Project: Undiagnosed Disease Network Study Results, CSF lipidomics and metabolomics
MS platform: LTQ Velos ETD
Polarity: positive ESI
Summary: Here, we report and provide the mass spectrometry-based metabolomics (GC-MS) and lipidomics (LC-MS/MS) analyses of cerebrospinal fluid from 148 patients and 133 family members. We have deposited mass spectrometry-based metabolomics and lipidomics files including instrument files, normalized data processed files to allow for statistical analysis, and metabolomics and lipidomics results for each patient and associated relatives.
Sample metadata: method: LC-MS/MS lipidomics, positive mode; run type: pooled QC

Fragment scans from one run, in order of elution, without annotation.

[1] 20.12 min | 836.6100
m/z (Th)|Abundance
798.6073|2.0
776.5990|2.6
580.3016|9.2
579.3034|5.8
479.4326|5.3
478.3525|8.0
186.0691|4.5
185.0148|16.5
184.0682|100.0

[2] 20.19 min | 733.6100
m/z (Th)|Abundance
715.5948|10.0
714.6702|4.5
185.9980|5.8
185.0367|22.5
184.0607|100.0

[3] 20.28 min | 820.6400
m/z (Th)|Abundance
803.5554|4.0
783.6766|31.3
782.5980|100.0
762.6304|35.6
761.6273|11.1
637.4481|2.8
504.4399|4.8
478.3728|3.6
184.1831|20.2

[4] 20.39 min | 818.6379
m/z (Th)|Abundance
801.7808|3.4
783.7297|13.5
782.6175|18.3
761.2422|3.8
760.6386|100.0
759.8726|5.5
758.5917|3.4
633.7993|2.6
504.5107|13.6
478.2819|5.7

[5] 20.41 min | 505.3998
m/z (Th)|Abundance
446.2730|100.0
367.1957|20.6
285.8854|19.6
238.1938|18.9
180.8607|22.4
171.0451|21.0
147.9178|18.8

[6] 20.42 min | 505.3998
m/z (Th)|Abundance
497.0837|100.0
488.4149|42.3
487.4516|95.9
486.6501|15.1
469.3537|14.7
461.2856|14.5
447.4062|28.0
446.3372|74.3
445.3964|55.6
443.1920|14.2

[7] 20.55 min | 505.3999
m/z (Th)|Abundance
447.2887|100.0
258.2451|25.1
163.0153|56.8
105.9925|27.5
96.1050|22.7

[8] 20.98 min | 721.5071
m/z (Th)|Abundance
704.6027|39.5
703.5372|41.4
663.8643|48.3
589.6534|42.8
527.4106|100.0
459.2661|40.5
443.1752|36.3
407.4737|33.8
219.1116|40.1
184.1699|75.9

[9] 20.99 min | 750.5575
m/z (Th)|Abundance
186.0780|6.8
185.0772|20.8
184.0736|100.0
125.0001|2.7

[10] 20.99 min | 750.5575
m/z (Th)|Abundance
732.7589|3.8
691.5349|5.0
690.3276|4.8
663.5172|17.4
626.6745|11.1
625.6357|10.0
364.3886|4.2
186.1316|3.5
185.1528|22.0
184.0657|100.0

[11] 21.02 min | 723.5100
m/z (Th)|Abundance
706.5328|18.2
705.6039|24.1
677.7366|3.8
665.5800|5.2
664.5532|100.0
663.4491|53.3
661.9037|2.9
608.5684|3.5
607.7187|3.5
599.4612|13.9

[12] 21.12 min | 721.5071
m/z (Th)|Abundance
703.4241|18.4
662.9404|42.3
662.2059|13.1
606.4483|13.3
591.2538|20.1
504.4697|25.9
469.5726|11.8
357.0580|17.4
185.0917|17.4
184.0843|100.0

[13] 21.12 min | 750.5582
m/z (Th)|Abundance
440.0312|3.0
326.2342|3.4
321.3609|3.0
214.1134|3.2
186.0788|7.7
185.8366|3.2
185.0776|20.3
184.0734|100.0
173.9071|3.8
121.1193|3.1

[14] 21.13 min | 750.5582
m/z (Th)|Abundance
733.5724|16.2
732.6530|23.3
731.8295|18.9
691.6009|54.7
663.6223|37.0
626.5876|30.3
625.6958|34.4
609.6208|16.7
185.0847|21.7
184.0356|100.0

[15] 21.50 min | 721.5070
m/z (Th)|Abundance
704.7295|33.7
703.7939|65.6
703.0833|63.3
691.4174|17.8
685.5308|31.4
663.4333|54.1
661.4553|35.9
636.3315|49.1
633.3817|20.1
184.0685|100.0

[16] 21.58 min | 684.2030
m/z (Th)|Abundance
429.0896|36.1
400.9853|15.9
359.0293|58.6
355.0706|60.1
341.0185|100.0
285.0104|14.8
281.0518|17.0
225.0434|22.9
221.0849|41.7
149.0452|24.0

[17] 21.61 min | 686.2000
m/z (Th)|Abundance
431.0876|43.6
361.0268|56.5
359.0291|55.1
357.0682|59.3
355.0704|53.9
343.0162|94.8
342.0189|58.7
341.0182|100.0
221.0847|64.9
149.0450|45.2

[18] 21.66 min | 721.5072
m/z (Th)|Abundance
495.4144|8.6
457.0882|7.9
343.9018|8.2
235.9683|8.3
228.2255|8.3
221.7935|8.7
206.8760|9.8
185.0781|11.5
184.0734|100.0
146.9818|11.4

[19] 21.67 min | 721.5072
m/z (Th)|Abundance
704.4581|36.5
703.5337|100.0
702.6086|24.2
689.2765|20.0
685.5599|15.8
663.4228|48.2
661.5958|60.0
636.4218|39.3
633.3177|23.1
184.0370|42.5

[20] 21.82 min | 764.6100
m/z (Th)|Abundance
746.6406|2.1
186.0600|8.7
185.0304|28.1
184.0346|100.0

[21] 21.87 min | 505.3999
m/z (Th)|Abundance
463.6597|20.1
447.2888|100.0
446.2761|29.8
441.4710|22.1
364.2214|19.5
345.2559|19.0
224.9958|19.2
196.9754|18.3
193.1590|18.4
163.0153|42.9

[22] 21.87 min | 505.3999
m/z (Th)|Abundance
497.0753|44.9
496.1880|11.5
488.3663|25.1
487.4433|48.6
475.4185|14.6
470.0117|11.1
461.2615|11.6
447.2058|100.0
446.2780|20.4
445.3332|17.9

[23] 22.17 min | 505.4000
m/z (Th)|Abundance
505.4047|100.0
497.5196|15.8
496.9091|61.7
488.2420|42.0
487.3106|61.9
447.2484|21.4
445.3385|21.0
407.3855|14.1
329.3064|13.4
282.0519|15.9

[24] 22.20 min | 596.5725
m/z (Th)|Abundance
417.4117|81.3
417.3839|76.8
271.9529|100.0
233.0008|92.1

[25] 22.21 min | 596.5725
m/z (Th)|Abundance
579.4234|100.0
578.2275|39.5
561.4604|9.7
539.3959|11.5
538.5493|37.3
537.3253|31.1
536.2798|23.2
523.3584|40.0
511.1188|14.4
467.3915|22.7

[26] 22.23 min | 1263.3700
m/z (Th)|Abundance
1253.6929|98.0
1227.8518|79.1
1226.8837|48.1
1226.0295|53.7
1208.1373|50.9
1203.0057|62.1
1192.9835|76.3
1178.5563|57.9
1162.6184|52.6
1147.5941|100.0

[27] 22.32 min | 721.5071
m/z (Th)|Abundance
627.1832|33.4
512.0369|28.2
393.9459|35.6
337.1094|28.8
256.0095|28.8
248.7966|28.8
242.0809|25.2
184.0732|100.0
126.9616|27.8

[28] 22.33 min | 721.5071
m/z (Th)|Abundance
704.5768|81.1
703.5424|93.1
702.7617|32.5
685.6570|42.9
683.1929|31.9
663.4050|64.3
661.2581|100.0
636.7907|58.4
605.4120|37.2
184.0549|30.4

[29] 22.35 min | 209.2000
m/z (Th)|Abundance
191.0304|100.0
182.1601|60.7
181.0012|4.7
167.0596|55.5
163.1500|4.6
153.0914|9.6
152.1298|6.3
149.0174|92.0
139.1461|29.5
100.1058|16.0

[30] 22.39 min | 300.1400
m/z (Th)|Abundance
283.1776|100.0
282.0654|63.9
258.2661|14.0
257.2573|12.2
243.1747|14.4
242.0618|15.8
241.1450|19.0
240.2728|11.8
206.2239|7.9
200.0980|10.6

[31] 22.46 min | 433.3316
m/z (Th)|Abundance
416.2293|18.8
415.2477|19.4
307.1372|27.6
293.1159|28.1
289.0481|98.7
275.0325|100.0
141.1178|77.2
127.0743|79.2
99.1280|22.9
85.0622|42.5

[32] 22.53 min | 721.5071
m/z (Th)|Abundance
654.4789|23.7
642.9271|22.2
623.4305|27.4
507.4207|25.9
416.2641|30.0
321.7175|23.3
317.0992|30.5
215.9755|24.4
208.9010|26.8
184.0734|100.0

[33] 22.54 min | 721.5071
m/z (Th)|Abundance
704.5864|40.9
703.5873|100.0
702.8996|51.7
685.3356|54.3
677.3923|23.8
663.3336|54.7
661.3889|56.9
636.4988|39.2
597.8073|23.2
184.0096|22.1

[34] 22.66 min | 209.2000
m/z (Th)|Abundance
191.0897|98.6
182.2157|58.4
167.0548|45.2
163.1568|4.6
153.1851|8.1
149.0248|100.0
139.1031|33.3
121.1545|2.8
99.0933|2.0

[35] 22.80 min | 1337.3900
m/z (Th)|Abundance
1319.7408|55.0
1318.7491|54.4
1280.0922|79.3
1279.2993|61.5
1276.8157|100.0
1194.6375|54.4
1171.8076|58.3
1053.6417|91.9
901.5806|70.4
637.6934|68.4

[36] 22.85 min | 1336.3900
m/z (Th)|Abundance
1278.6919|83.9
1275.9003|44.2
1269.1670|27.1
1251.9205|40.3
1251.0637|100.0
1220.7563|32.7
1206.9269|25.8
798.6649|28.9
720.7545|26.6
624.5836|33.5

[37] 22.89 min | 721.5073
m/z (Th)|Abundance
667.4852|77.0
619.7439|57.9
614.2578|62.6
416.3471|58.5
375.9663|56.9
255.0619|62.2
249.2219|59.7
234.0518|59.6
219.1136|60.1
184.0734|100.0

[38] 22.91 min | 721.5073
m/z (Th)|Abundance
704.8891|39.9
703.6912|100.0
702.9919|29.6
685.3399|55.6
677.5261|20.7
663.6442|55.3
662.9141|37.3
661.4805|86.4
636.4465|54.3
419.3321|19.1

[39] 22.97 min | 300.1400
m/z (Th)|Abundance
283.3215|100.0
265.2374|16.6
264.1676|29.7
254.1631|18.0
253.2830|20.2
243.2284|13.1
240.2754|17.7
204.2207|12.8
199.9595|18.0
167.9956|11.8

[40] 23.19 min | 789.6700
m/z (Th)|Abundance
772.3617|2.0
771.5996|24.8
186.0743|9.0
185.0599|25.4
184.0144|100.0

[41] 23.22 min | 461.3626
m/z (Th)|Abundance
443.2124|9.7
321.1640|29.8
307.1476|36.0
303.1008|83.1
289.0949|100.0
155.0876|57.9
148.9963|10.7
141.1394|78.7
99.0702|43.9
85.1208|39.4

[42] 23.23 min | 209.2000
m/z (Th)|Abundance
191.0330|100.0
182.1772|54.2
181.1052|6.1
166.9510|54.7
163.1215|3.8
153.1497|8.2
151.1577|4.1
149.0064|86.6
139.1667|38.1
135.1297|4.0

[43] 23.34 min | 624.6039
m/z (Th)|Abundance
607.4353|13.7
606.4827|100.0
588.4841|46.8
568.4373|61.3
566.5548|27.7
564.4365|53.0
536.3894|16.7
437.7769|14.7
353.8797|12.9
283.2340|15.6

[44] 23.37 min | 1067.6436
m/z (Th)|Abundance
1011.5823|12.0
955.5186|100.0
899.4568|21.1
843.3939|3.6

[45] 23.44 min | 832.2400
m/z (Th)|Abundance
429.0894|9.9
415.0372|22.3
359.0294|11.7
355.0704|100.0
341.0185|18.4
299.0621|20.3
281.0517|37.8
225.0432|9.5
221.0847|36.6
149.0451|17.4

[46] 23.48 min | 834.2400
m/z (Th)|Abundance
357.0682|74.7
356.0710|59.6
355.0706|100.0
341.0186|29.5
299.0619|40.2
285.0101|30.1
281.0514|63.1
221.0846|79.7
184.0737|27.0
149.0449|52.6

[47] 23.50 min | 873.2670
m/z (Th)|Abundance
856.7395|30.5
855.7152|54.8
854.7230|100.0
826.7407|32.3
814.6874|47.9
813.8395|60.5
812.8019|35.4
812.0974|23.0
787.6550|23.1
309.3037|33.7

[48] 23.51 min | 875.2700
m/z (Th)|Abundance
866.7217|31.2
857.8863|38.5
856.7641|41.6
840.6561|33.5
839.5602|28.7
817.8672|20.5
816.7542|82.8
815.7701|100.0
814.9207|19.4
799.6652|22.5

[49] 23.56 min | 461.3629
m/z (Th)|Abundance
443.3735|7.2
321.2521|27.9
307.1592|34.9
303.1240|84.6
289.1077|100.0
155.1387|62.0
149.1026|10.7
141.1103|72.8
113.1031|7.5
99.0982|46.8

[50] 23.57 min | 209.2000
m/z (Th)|Abundance
196.9730|2.7
191.0349|100.0
189.8291|2.3
182.2200|59.3
181.0428|3.4
167.1632|50.6
153.1772|8.6
149.0100|92.0
139.1436|44.4
135.1551|2.4

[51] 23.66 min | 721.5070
m/z (Th)|Abundance
704.4716|54.5
703.5508|100.0
702.7766|27.2
685.5245|45.1
663.5013|77.0
661.5848|71.5
660.8903|26.6
637.0029|26.2
636.1632|33.4
521.1263|37.3

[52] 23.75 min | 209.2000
m/z (Th)|Abundance
191.1243|95.9
182.2202|59.3
167.1685|50.4
165.0913|3.3
153.1164|6.7
151.1055|4.7
149.0301|100.0
139.1311|44.5
123.0975|3.2
100.1292|9.6

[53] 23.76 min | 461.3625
m/z (Th)|Abundance
321.1632|29.7
307.1593|38.8
303.1573|75.0
289.1138|100.0
155.1514|66.5
148.9586|11.0
141.0952|81.7
99.0683|47.2
85.0677|38.2
83.0833|9.4

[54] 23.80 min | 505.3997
m/z (Th)|Abundance
497.4810|54.7
496.8672|93.3
488.4059|100.0
487.3416|87.8
478.2162|20.6
470.5186|16.9
469.5423|26.9
445.3237|35.6
271.2354|16.5
253.1526|22.8

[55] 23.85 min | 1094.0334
m/z (Th)|Abundance
1035.7533|100.0
817.1691|19.4
688.1091|24.3
666.2881|19.1
475.7450|20.8
472.0796|20.8
286.8825|19.3
260.0522|20.4
159.9209|18.8
116.1197|20.1

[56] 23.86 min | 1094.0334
m/z (Th)|Abundance
1036.7181|7.8
1035.8088|100.0
749.5777|51.5
748.5989|23.8
747.5635|7.5
652.5007|6.1
651.6330|22.8
650.6586|5.2
466.4570|7.3
465.6577|9.0

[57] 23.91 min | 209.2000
m/z (Th)|Abundance
191.1130|94.7
182.1757|71.3
181.2165|4.8
167.0304|55.8
153.0401|7.6
148.9969|100.0
139.0949|41.6
135.0965|4.1
113.1110|3.8
100.1030|15.1

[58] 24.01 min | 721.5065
m/z (Th)|Abundance
493.1472|87.0
412.8633|83.4
375.7346|100.0
361.8043|83.5
254.9961|78.8
167.9929|88.1

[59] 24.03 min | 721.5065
m/z (Th)|Abundance
704.4489|78.8
703.5884|100.0
702.6295|46.6
685.4416|47.6
663.1772|53.1
661.4699|57.3
636.3894|35.9
617.4961|16.5
594.4182|28.2
465.3643|19.5

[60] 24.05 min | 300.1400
m/z (Th)|Abundance
283.1852|100.0
282.0330|19.7
265.0175|6.5
259.2140|16.3
254.0952|6.3
245.1087|9.5
241.1638|7.5
240.2772|6.6
225.2602|12.2
183.0127|6.0

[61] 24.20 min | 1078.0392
m/z (Th)|Abundance
1059.6899|43.3
880.6997|38.3
823.9170|43.7
733.5123|100.0
635.5400|92.6
597.6948|34.2
466.4933|65.6
465.4905|53.6
236.7601|33.2
120.9656|79.6

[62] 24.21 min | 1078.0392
m/z (Th)|Abundance
1060.9510|11.2
1060.1421|9.6
1030.9160|13.3
734.5568|12.8
733.5649|100.0
732.6802|28.6
731.5818|12.2
635.6376|12.8
466.5630|14.9
465.4824|8.1

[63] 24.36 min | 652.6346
m/z (Th)|Abundance
644.4666|23.5
635.5301|100.0
634.7819|81.8
633.9826|20.9
616.4471|21.5
594.8674|43.3
592.5959|15.0
584.3542|14.2
393.6918|11.9
338.3531|11.6

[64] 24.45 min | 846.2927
m/z (Th)|Abundance
355.0706|10.2
299.0622|22.5
295.1038|21.0
281.0518|37.3
239.0954|26.3
225.0433|56.5
221.0847|100.0
207.0327|22.1
149.0452|39.5
147.0658|15.9

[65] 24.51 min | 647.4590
m/z (Th)|Abundance
647.4606|100.0
592.4021|1.2
591.3986|3.8
442.2967|3.5
441.2930|14.9
403.2408|1.5
385.2303|1.9
347.1784|5.3
189.1645|1.0
147.1174|1.1

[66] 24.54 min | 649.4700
m/z (Th)|Abundance
649.4669|100.0
593.4054|2.6
592.4017|6.3
443.2997|5.2
442.2966|19.6
441.2931|9.0
404.2443|1.7
386.2338|2.0
348.1816|5.1
347.1784|4.9

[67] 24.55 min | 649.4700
m/z (Th)|Abundance
593.4741|6.8
592.5148|36.0
591.6125|5.7
443.4606|11.6
442.3796|100.0
441.4070|48.4
386.2922|8.5
385.2915|5.9
348.2887|3.6
347.2924|3.9

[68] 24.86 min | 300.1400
m/z (Th)|Abundance
283.1175|100.0
282.1514|96.8
264.3224|13.6
256.1513|19.3
245.1135|38.4
243.2403|12.8
242.1433|14.1
241.2303|21.9
213.2219|12.9
178.0741|12.5

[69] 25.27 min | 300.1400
m/z (Th)|Abundance
283.2272|100.0
282.2599|92.9
265.1087|25.9
255.1878|13.0
245.1877|13.9
242.2434|30.3
240.2207|16.3
226.2837|13.4
200.1204|23.6
195.0999|13.7

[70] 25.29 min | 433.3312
m/z (Th)|Abundance
416.2065|26.5
415.2129|20.3
307.1284|28.0
293.0801|32.4
289.0797|99.3
275.0664|100.0
148.9628|21.9
141.1135|79.0
127.0821|79.2
85.0660|43.7

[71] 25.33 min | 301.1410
m/z (Th)|Abundance
301.2807|0.5
301.2043|0.6
301.1459|100.0
301.0923|0.6
301.0773|0.6

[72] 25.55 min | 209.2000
m/z (Th)|Abundance
191.0291|99.8
182.1619|60.1
181.1570|4.9
166.9635|49.9
153.1724|7.4
152.1446|9.1
151.0679|3.4
148.9825|100.0
139.1554|41.1
58.9876|2.5

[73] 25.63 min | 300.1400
m/z (Th)|Abundance
283.2520|100.0
273.2070|6.1
272.2516|10.6
258.2738|6.7
245.1260|8.7
240.0867|9.1
219.2043|7.6
206.1576|8.6
168.1084|5.2
161.1709|5.9

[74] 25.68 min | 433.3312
m/z (Th)|Abundance
416.2817|16.8
307.2406|22.6
293.2209|25.0
289.1221|90.6
275.0934|100.0
148.9846|22.4
141.0848|65.4
127.0647|61.0
99.1073|16.1
85.1027|39.8

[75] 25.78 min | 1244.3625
m/z (Th)|Abundance
1228.0287|49.2
1227.0786|100.0
1225.1838|12.9
1209.0952|17.1
1186.1309|11.6
1166.9352|12.9
1129.2067|16.0
1061.9318|14.8
1055.1746|14.1
895.7479|13.8

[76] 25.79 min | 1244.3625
m/z (Th)|Abundance
1227.1675|57.8
1226.1937|100.0
1215.8804|12.2
1209.2000|13.1
1207.8356|14.7
1201.4547|14.4
1184.8542|13.1
1183.5880|13.0
1101.1163|21.6
765.8606|26.9

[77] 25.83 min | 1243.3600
m/z (Th)|Abundance
1225.9233|100.0
1224.8701|57.4
792.5980|45.0
746.3905|58.2
710.2263|52.9
616.6901|61.1
593.2622|51.3
451.8138|49.6
432.4471|48.0
280.1443|41.0

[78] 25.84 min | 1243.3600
m/z (Th)|Abundance
1234.6348|4.8
1225.9960|66.9
1225.0962|100.0
1207.1698|5.3
1184.9884|3.7
1183.8197|6.5
1111.8770|8.6
1111.2690|3.8
1110.6499|6.9
1076.0730|6.0

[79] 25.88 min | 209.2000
m/z (Th)|Abundance
191.0950|95.8
182.1795|62.3
181.1130|5.4
167.0462|56.2
166.1503|7.7
153.1440|8.9
151.0374|3.3
149.0368|100.0
139.1444|41.5
100.1281|14.2

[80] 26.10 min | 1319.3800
m/z (Th)|Abundance
1287.0775|64.5
1282.7737|74.9
1279.3025|100.0
1271.0647|91.8
1265.9591|64.1
1234.0616|82.4
1203.0859|88.7
1064.7651|77.7
914.8503|61.8
741.3130|64.5

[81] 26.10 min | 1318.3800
m/z (Th)|Abundance
1301.6322|31.8
1300.2087|100.0
1282.3195|18.8
1260.2278|19.0
1258.0780|31.4
1252.7094|18.9
1233.0159|53.0
1156.7795|21.7
771.4561|21.5
401.6682|33.5

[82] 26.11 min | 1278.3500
m/z (Th)|Abundance
1261.2842|41.9
504.2464|34.6
503.0836|49.4
431.1140|32.3
430.0635|43.6
429.1017|87.5
356.1249|45.6
355.0686|100.0
341.1471|37.9
281.0685|52.1

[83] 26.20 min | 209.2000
m/z (Th)|Abundance
191.9867|3.8
191.0755|100.0
181.1639|3.1
173.0601|2.6
166.9604|54.3
149.0329|100.0
139.1594|38.4

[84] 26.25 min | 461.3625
m/z (Th)|Abundance
443.3452|8.7
321.1777|31.8
307.1588|44.1
303.1499|82.0
289.0893|100.0
155.1101|58.5
149.0053|12.2
141.0912|84.0
99.0606|50.3
85.0919|43.3

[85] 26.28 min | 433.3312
m/z (Th)|Abundance
416.3204|18.0
307.2538|23.6
293.1989|27.7
289.0598|89.1
275.0825|100.0
149.0661|19.7
141.1095|78.9
127.0691|62.2
99.1031|18.2
85.0841|43.1

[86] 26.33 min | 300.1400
m/z (Th)|Abundance
283.1350|100.0
282.0757|44.3
272.2782|17.2
252.8934|25.5
245.0969|53.9
241.0439|11.6
211.2396|18.9
199.8531|14.2
176.1567|16.3
81.0960|27.9

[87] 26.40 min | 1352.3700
m/z (Th)|Abundance
505.0844|23.6
504.0961|32.4
503.0449|36.7
431.1278|31.9
430.1319|39.6
429.0400|97.0
357.1058|29.4
356.0645|32.7
355.1029|100.0
340.9916|42.5

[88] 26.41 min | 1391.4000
m/z (Th)|Abundance
1382.7655|25.8
1374.0742|100.0
1373.2927|82.3
1372.3496|63.5
1356.2367|34.1
1353.8414|24.2
1343.9191|40.9
1333.0222|27.4
1326.1541|70.1
1295.9948|35.6

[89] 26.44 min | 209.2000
m/z (Th)|Abundance
192.0916|8.2
191.0476|87.9
182.1681|48.4
166.9735|51.5
153.2013|6.5
149.0227|100.0
139.1453|35.6
135.0629|2.3
124.1420|2.8
83.0437|2.5

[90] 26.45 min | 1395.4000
m/z (Th)|Abundance
1377.8726|36.7
1376.9629|100.0
1358.1100|26.8
1338.2007|24.9
1334.4128|20.0
1329.7622|17.1
1327.9648|61.4
1143.9225|32.8
965.9740|22.4
934.8397|18.6

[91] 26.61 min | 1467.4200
m/z (Th)|Abundance
1448.9492|25.2
1448.2209|14.5
1419.1508|56.7
1416.1244|89.4
1414.3051|22.8
1407.8999|49.3
1404.2400|100.0
1350.8064|18.5
1341.6261|18.0
609.5587|31.8

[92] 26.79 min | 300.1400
m/z (Th)|Abundance
291.2899|8.2
283.2606|100.0
264.9339|9.6
259.9056|19.9
258.3203|18.9
245.2463|59.1
242.1958|10.6
217.8368|19.8
119.1449|8.1
111.1021|11.1

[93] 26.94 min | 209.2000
m/z (Th)|Abundance
192.1236|3.8
191.0258|100.0
181.1914|4.5
167.0042|76.8
152.1622|5.1
149.0042|92.0
139.1135|41.7
111.1294|2.9
100.1049|15.7

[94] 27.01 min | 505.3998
m/z (Th)|Abundance
497.1037|100.0
488.4804|55.3
487.5352|61.7
463.3623|14.3
448.3688|14.1
447.3320|36.1
445.3968|36.2
271.1674|15.5
269.0385|20.4
253.0815|68.0

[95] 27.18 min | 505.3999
m/z (Th)|Abundance
496.6076|13.9
489.3852|8.7
488.2925|100.0
487.4481|47.4
461.1789|9.9
447.2230|19.1
445.3532|7.0
417.2437|8.6
281.0818|7.3
253.0368|30.9

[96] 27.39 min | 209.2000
m/z (Th)|Abundance
191.0504|100.0
182.1312|40.1
181.1801|2.8
167.0379|39.9
166.1704|5.0
165.2058|2.4
153.1612|6.7
152.1458|3.3
148.9993|86.5
139.1521|29.1

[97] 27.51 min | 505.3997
m/z (Th)|Abundance
505.4037|100.0
497.1475|41.1
488.2630|30.5
487.2834|75.4
448.1400|12.5
447.1910|32.6
445.3494|26.9
444.7139|12.5
267.1133|13.3
252.9838|42.9

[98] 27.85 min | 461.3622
m/z (Th)|Abundance
321.1675|34.4
307.2003|44.4
303.1086|100.0
289.1548|98.3
155.1088|75.9
148.9755|12.6
141.0911|88.3
113.1520|9.9
99.0980|46.1
85.0822|42.3

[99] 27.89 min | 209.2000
m/z (Th)|Abundance
191.0251|95.0
182.2202|43.1
166.9905|51.6
163.0630|2.2
153.1822|6.5
152.1528|3.8
149.0463|100.0
139.1590|36.5
100.1019|9.4

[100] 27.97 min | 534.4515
m/z (Th)|Abundance
525.6273|16.6
517.3514|100.0
516.5646|98.8
499.4025|22.5
498.3486|22.9
477.1691|16.9
476.4702|25.1
475.4214|33.7
474.3799|23.5
186.2171|18.8
